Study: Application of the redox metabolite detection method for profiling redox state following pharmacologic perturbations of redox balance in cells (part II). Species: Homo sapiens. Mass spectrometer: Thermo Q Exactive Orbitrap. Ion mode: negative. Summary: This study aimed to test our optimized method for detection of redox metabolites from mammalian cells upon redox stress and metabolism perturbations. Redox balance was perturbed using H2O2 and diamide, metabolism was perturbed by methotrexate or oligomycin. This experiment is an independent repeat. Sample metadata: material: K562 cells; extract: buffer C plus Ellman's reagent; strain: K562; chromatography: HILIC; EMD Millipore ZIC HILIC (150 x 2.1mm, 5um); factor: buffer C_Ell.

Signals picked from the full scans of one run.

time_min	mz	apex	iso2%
2.35	184.098	1.1e5	-
2.35	156.983	1.1e5	-
2.35	114.056	8.1e4	-
2.35	112.986	7.5e4	-
2.37	423.966	8.3e4	-
2.38	168.013	8.7e5	-
2.38	197.012	3.0e5	-
2.38	745.561	8.6e4	-
2.38	445.947	6.4e4	-
2.38	155.072	5.8e4	-
2.42	213.964	3.7e5	-
2.42	96.970	1.3e5	-
2.42	203.002	1.2e5	-
2.42	172.098	6.8e4	-
2.42	124.994	5.7e4	-
2.45	832.612	9.2e4	-
2.45	528.172	7.0e4	-
2.45	255.032	6.6e4	-
2.45	426.099	6.5e4	-
2.49	172.992	7.3e5	-
2.49	178.984	2.1e5	-
2.49	152.035	5.8e4	-
2.49	88.004	5.6e4	-
2.53	151.040	5.6e5	-
2.53	195.066	3.3e5	-
2.53	179.000	2.3e5	-
2.53	136.017	1.1e5	-
2.53	178.981	1.1e5	-
2.53	125.025	1.1e5	-
2.53	761.550	8.6e4	-
2.53	225.077	7.4e4	-
2.53	180.034	6.9e4	-
2.53	130.087	6.4e4	-
2.56	206.082	2.6e5	-
2.56	490.882	2.0e5	-
2.56	149.000	1.7e5	-
2.56	171.012	1.3e5	-
2.56	182.082	1.2e5	-
2.56	389.987	9.1e4	-
2.56	166.985	7.0e4	-
